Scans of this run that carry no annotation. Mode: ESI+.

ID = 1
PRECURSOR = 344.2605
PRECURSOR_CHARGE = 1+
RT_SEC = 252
# MZ intensity
55.055 5
69.071 3
72.082 66
86.098 100
185.168 52
199.184 4
213.163 26
217.751 2
245.189 5
332.231 3

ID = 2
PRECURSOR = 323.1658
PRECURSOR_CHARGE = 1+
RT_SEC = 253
# MZ intensity
50.073 3
52.962 4
62.891 4
79.056 6
81.071 6
96.082 7
124.078 32
127.924 4
136.078 61
164.073 100
182.084 81
308.840 4
315.882 5

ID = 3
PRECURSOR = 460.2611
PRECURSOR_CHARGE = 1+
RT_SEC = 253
# MZ intensity
69.071 6
70.066 7
81.071 16
84.082 15
86.098 20
102.093 100
223.223 7

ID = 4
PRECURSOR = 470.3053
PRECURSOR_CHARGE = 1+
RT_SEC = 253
# MZ intensity
70.066 100
86.098 24
89.059 3
143.120 27
171.115 9
177.181 3
229.158 66
300.197 4

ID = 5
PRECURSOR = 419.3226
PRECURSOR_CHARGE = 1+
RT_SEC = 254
# MZ intensity
57.071 64
59.076 3
71.087 100
85.102 53
96.055 4
117.836 3
127.149 4
149.026 70
182.130 4
201.255 4

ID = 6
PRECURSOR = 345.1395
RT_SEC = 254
# MZ intensity
72.082 56
73.085 8
84.068 6
86.098 100
87.101 14
91.056 7
105.071 8
107.051 7
137.062 40
161.062 7
185.168 32
186.170 7
213.163 21
253.088 7
267.106 9
285.116 39
326.291 7
327.128 26

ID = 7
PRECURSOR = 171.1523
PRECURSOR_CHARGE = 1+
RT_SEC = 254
# MZ intensity
54.049 4
55.055 28
69.071 4
72.046 100
83.087 34
89.072 82
89.941 7
93.071 8
100.114 5
107.087 10
111.082 26
118.927 3
122.151 4
125.098 11
130.969 8
142.148 4
171.152 60

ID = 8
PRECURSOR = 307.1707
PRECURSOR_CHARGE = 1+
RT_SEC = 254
# MZ intensity
65.051 2
115.067 2
124.078 8
126.093 5
136.078 57
138.093 53
152.073 22
164.073 100
170.084 5
182.084 23
259.866 3
307.170 3

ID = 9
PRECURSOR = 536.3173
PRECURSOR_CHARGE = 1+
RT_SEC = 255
# MZ intensity
55.055 11
70.066 3
72.082 100
74.061 5
86.098 4
120.083 12
128.109 7
138.094 3
143.120 7
166.089 7
171.116 5
173.131 9
182.961 2
183.115 13
201.127 4
237.127 3
282.186 10
401.277 3
447.030 3

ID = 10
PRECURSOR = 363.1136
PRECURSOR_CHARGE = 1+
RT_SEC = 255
# MZ intensity
67.055 4
71.014 5
77.040 3
79.055 6
91.056 4
93.035 3
95.051 7
107.051 11
121.067 18
123.046 5
125.061 4
133.030 6
135.046 11
137.062 7
141.057 4
146.038 4
147.046 6
149.062 32
150.070 4
151.041 100
153.057 3
163.041 6
165.057 5
167.073 8
177.058 10
178.065 22
195.068 3
196.076 17

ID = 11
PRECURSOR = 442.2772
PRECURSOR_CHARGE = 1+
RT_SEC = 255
# MZ intensity
72.082 29
86.098 13
107.051 100
120.083 10
130.853 5
205.136 12
206.121 28
219.868 6
276.750 5
377.736 7
442.278 20

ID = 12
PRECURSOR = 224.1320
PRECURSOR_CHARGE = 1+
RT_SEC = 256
# MZ intensity
58.066 17
60.082 10
71.050 3
77.040 8
79.055 29
91.056 25
93.071 81
95.051 6
96.939 2
97.970 2
103.056 2
113.965 4
119.051 7
121.067 22
122.160 2
126.024 4
141.961 4
155.977 4
165.057 35
200.975 3
210.762 2
224.132 100

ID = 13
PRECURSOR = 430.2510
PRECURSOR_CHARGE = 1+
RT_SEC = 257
# MZ intensity
55.019 5
57.071 5
70.066 8
72.082 7
79.989 5
81.071 51
84.082 36
86.098 10
87.045 13
95.087 7
99.046 68
102.093 37
115.041 41
123.119 35
159.068 62
216.126 100
242.142 6
368.667 6
391.101 6
430.250 35

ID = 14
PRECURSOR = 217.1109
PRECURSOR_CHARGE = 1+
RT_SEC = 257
# MZ intensity
55.055 29
83.050 55
86.946 5
89.061 12
101.061 26
101.879 5
111.046 100
113.062 5
129.057 6
154.044 6
155.073 85
173.083 61
217.110 54

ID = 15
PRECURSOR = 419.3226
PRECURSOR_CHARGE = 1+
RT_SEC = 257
# MZ intensity
57.071 44
71.087 100
72.082 3
85.102 49
127.149 3
149.026 72
331.850 3

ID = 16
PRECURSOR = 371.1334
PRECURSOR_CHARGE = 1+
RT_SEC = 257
# MZ intensity
106.067 12
148.078 17
166.089 100
273.164 2
291.175 9

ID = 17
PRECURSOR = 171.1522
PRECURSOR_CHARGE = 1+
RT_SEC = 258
# MZ intensity
50.969 3
55.055 20
62.947 3
64.024 3
72.046 100
81.071 4
83.087 32
86.097 4
89.072 89
89.941 5
100.114 5
107.087 7
107.952 4
111.082 16
125.098 11
130.968 9
134.078 4
145.054 3
148.979 8
171.152 65

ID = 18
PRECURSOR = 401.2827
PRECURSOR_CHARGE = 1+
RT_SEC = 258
# MZ intensity
53.016 3
55.055 7
69.071 5
72.082 83
75.057 8
86.098 100
143.120 29
153.826 6
171.116 14
225.164 8
231.174 20
270.185 6
287.147 5

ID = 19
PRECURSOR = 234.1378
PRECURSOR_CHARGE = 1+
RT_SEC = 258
# MZ intensity
55.055 12
83.050 17
101.061 11
111.046 52
155.073 43
173.083 36
199.100 6
217.110 100

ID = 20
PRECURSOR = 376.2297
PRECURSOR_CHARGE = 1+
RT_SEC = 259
# MZ intensity
61.012 5
61.976 4
70.066 100
86.098 24
99.046 6
120.083 8
123.164 6
137.062 9
172.119 8
217.140 19
263.143 13
376.229 7

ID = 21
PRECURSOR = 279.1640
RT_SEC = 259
# MZ intensity
57.071 6
69.071 2
86.098 18
92.051 5
108.046 10
120.083 23
121.030 5
124.089 6
149.026 100
156.014 3
173.054 5
201.050 10
204.047 8
205.089 3
219.060 8
255.908 2

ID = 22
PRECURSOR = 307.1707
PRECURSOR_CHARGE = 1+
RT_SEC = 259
# MZ intensity
62.013 2
79.055 4
81.071 8
91.056 5
94.938 3
96.082 6
124.078 33
126.024 4
126.093 7
136.078 65
138.093 51
152.073 18
164.073 100
166.089 18
182.084 25
183.048 4
184.100 6
220.004 3
289.159 6
307.171 5

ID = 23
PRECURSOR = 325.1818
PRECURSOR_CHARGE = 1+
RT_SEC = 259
# MZ intensity
55.055 7
57.035 3
59.050 2
83.087 5
91.056 3
108.082 2
126.093 6
136.078 68
163.041 5
164.073 100
182.084 66
306.151 2

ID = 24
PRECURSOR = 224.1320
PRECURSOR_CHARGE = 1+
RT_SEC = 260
# MZ intensity
58.066 15
60.082 8
71.081 2
77.040 9
79.055 28
91.056 21
93.071 77
95.051 5
97.971 2
103.056 2
113.965 4
114.950 3
119.051 9
121.067 21
126.024 2
137.966 3
141.961 4
150.957 2
155.977 2
159.972 3
165.057 35
200.975 3
206.884 2
224.132 100

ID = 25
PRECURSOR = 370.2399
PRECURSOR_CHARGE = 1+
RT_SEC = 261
# MZ intensity
83.087 8
120.083 4
126.093 4
136.078 47
164.073 95
166.089 11
182.084 100

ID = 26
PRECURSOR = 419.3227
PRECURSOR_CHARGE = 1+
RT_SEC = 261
# MZ intensity
57.071 55
71.087 100
85.103 60
121.031 4
127.150 5
145.019 3
149.026 81
292.072 3
333.330 3
336.056 4

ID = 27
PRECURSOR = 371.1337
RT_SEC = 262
# MZ intensity
60.018 3
106.067 8
108.083 5
109.066 5
120.083 3
136.078 10
137.081 3
148.078 17
164.073 26
165.076 5
166.089 100
182.084 23
273.166 5
291.176 9
302.285 3

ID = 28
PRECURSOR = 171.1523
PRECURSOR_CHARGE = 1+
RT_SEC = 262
# MZ intensity
55.055 22
69.071 4
72.046 100
83.087 28
89.072 82
89.941 6
93.071 6
100.114 8
107.087 5
111.082 12
125.098 5
130.968 7
148.979 4
171.152 65

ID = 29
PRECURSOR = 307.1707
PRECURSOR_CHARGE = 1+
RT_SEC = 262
# MZ intensity
79.055 4
81.071 6
84.046 4
89.061 3
95.087 5
96.082 10
98.968 3
122.892 3
124.078 56
126.024 7
126.093 6
136.078 59
138.093 48
152.073 13
154.125 5
164.073 100
166.089 22
182.084 27
184.100 9

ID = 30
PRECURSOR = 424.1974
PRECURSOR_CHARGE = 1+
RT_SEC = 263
# MZ intensity
79.055 2
96.082 6
120.083 7
124.078 25
138.093 9
147.047 2
162.094 3
180.105 100
303.175 34
336.040 2

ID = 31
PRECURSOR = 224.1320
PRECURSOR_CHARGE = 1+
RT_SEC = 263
# MZ intensity
53.040 3
58.066 19
60.082 10
61.893 2
77.040 7
79.055 26
86.909 2
91.056 30
93.071 72
95.051 6
97.970 2
103.056 2
113.966 7
119.051 8
121.067 20
137.966 3
141.961 2
155.978 3
165.057 28
200.975 4
224.131 100

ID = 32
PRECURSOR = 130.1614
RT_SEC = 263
# MZ intensity
57.071 7
74.025 10
74.097 11
78.000 2
84.046 2
84.082 3
85.066 2
86.098 2
87.005 4
88.113 72
113.966 3
130.161 100

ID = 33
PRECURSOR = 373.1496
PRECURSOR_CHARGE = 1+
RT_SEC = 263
# MZ intensity
55.055 8
82.974 3
83.087 14
86.098 11
108.082 99
122.098 5
126.093 8
150.094 34
168.104 100
275.179 9
293.190 31

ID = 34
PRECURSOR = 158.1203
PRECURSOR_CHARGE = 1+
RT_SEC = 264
# MZ intensity
55.936 27
56.051 57
67.912 4
69.071 25
70.066 11
72.938 17
78.998 4
86.098 42
88.970 4
89.941 7
102.056 23
102.093 5
107.952 5
112.114 100
128.952 19
130.125 7
135.947 6
158.120 11

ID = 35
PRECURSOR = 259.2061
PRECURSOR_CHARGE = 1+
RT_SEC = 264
# MZ intensity
55.055 4
69.071 12
86.098 100
104.982 3
146.120 21
201.863 3
259.206 7

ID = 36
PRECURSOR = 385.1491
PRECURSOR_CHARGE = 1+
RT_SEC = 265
# MZ intensity
96.082 5
110.098 2
120.083 8
121.091 4
124.078 26
136.114 3
138.093 10
162.094 3
180.105 100
303.175 27

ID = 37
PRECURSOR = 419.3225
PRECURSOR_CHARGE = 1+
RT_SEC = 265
# MZ intensity
53.898 3
57.071 45
71.087 100
85.030 3
85.102 46
149.026 59
244.726 3
251.830 3
332.810 3
371.814 3
386.832 3
393.152 3
393.372 4
399.658 4

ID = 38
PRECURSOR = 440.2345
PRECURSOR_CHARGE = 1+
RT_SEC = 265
# MZ intensity
79.055 6
91.056 6
107.051 8
119.051 7
123.046 7
131.051 9
133.067 9
147.046 42
163.078 13
167.073 100
193.089 12
352.068 4

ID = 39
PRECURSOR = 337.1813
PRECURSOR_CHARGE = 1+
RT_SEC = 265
# MZ intensity
70.022 2
97.066 4
124.078 10
136.078 55
164.073 100
182.084 68

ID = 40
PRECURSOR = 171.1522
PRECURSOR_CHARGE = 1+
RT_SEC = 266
# MZ intensity
55.055 22
72.046 100
83.087 31
89.072 83
89.941 6
100.114 7
111.082 10
130.969 9
148.979 7
171.152 73

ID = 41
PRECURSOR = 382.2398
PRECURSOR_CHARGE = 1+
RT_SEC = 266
# MZ intensity
79.056 4
124.078 6
136.078 41
164.073 92
182.084 100
203.850 3
235.868 3
300.889 3

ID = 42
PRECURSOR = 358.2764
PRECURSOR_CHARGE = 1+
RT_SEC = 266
# MZ intensity
76.087 4
86.098 100
96.921 4
126.093 4
141.854 4
188.993 5
190.095 5
199.184 28
227.179 12

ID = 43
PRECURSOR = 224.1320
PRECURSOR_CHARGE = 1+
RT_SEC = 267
# MZ intensity
53.040 3
58.066 17
60.082 11
77.040 9
79.055 33
91.056 30
93.071 89
95.051 8
96.939 2
103.056 2
113.966 7
114.950 3
119.051 9
121.067 25
126.024 3
141.960 3
155.978 5
165.057 42
200.976 4
224.132 100

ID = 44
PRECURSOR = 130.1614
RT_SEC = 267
# MZ intensity
57.071 9
74.025 11
74.098 9
84.046 2
84.082 4
85.066 2
86.098 1
87.005 2
88.113 67
113.965 2
130.161 100

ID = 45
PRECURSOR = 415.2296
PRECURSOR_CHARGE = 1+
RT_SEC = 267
# MZ intensity
55.055 4
72.082 100
86.098 21
107.051 54
137.062 68
149.062 8
179.073 10
220.137 38
237.163 26
250.148 29
267.174 15
302.160 4
415.230 23

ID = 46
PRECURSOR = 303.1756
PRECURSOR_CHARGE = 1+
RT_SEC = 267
# MZ intensity
96.082 6
106.067 2
110.098 3
120.083 12
121.090 4
124.078 33
134.099 2
137.062 6
138.094 10
162.094 3
180.105 100
303.176 3

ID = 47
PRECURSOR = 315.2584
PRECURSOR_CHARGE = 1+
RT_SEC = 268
# MZ intensity
55.055 12
67.055 16
69.071 34
79.055 17
81.071 27
83.050 10
93.071 50
95.087 8
97.066 18
97.103 9
100.019 7
107.087 12
121.103 68
131.087 10
139.114 54
147.033 6
149.099 13
185.120 17
196.059 7
203.131 100
259.194 28

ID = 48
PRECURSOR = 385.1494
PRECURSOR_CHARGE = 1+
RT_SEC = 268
# MZ intensity
96.082 4
120.083 9
121.090 3
124.078 21
136.114 2
138.093 8
162.094 3
180.105 100
303.175 24

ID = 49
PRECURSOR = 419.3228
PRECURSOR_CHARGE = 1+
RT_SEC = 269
# MZ intensity
55.055 3
57.071 62
71.087 100
85.103 59
120.083 3
149.026 69
186.943 3
210.971 4
318.383 4
373.241 4

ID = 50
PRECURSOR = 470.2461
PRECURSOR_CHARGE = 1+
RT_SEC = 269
# MZ intensity
82.986 3
91.062 3
115.906 2
119.051 11
127.859 3
137.062 3
147.046 100
209.085 3
225.081 4
226.954 3
309.102 19
333.016 3
374.108 3
435.757 3

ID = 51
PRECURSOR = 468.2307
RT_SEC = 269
# MZ intensity
52.015 5
65.040 5
91.056 8
98.103 5
136.969 7
137.062 8
147.046 40
165.057 7
167.072 6
179.073 35
225.079 100
351.718 5

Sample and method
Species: Mus musculus
Instrument: Q Exactive
Data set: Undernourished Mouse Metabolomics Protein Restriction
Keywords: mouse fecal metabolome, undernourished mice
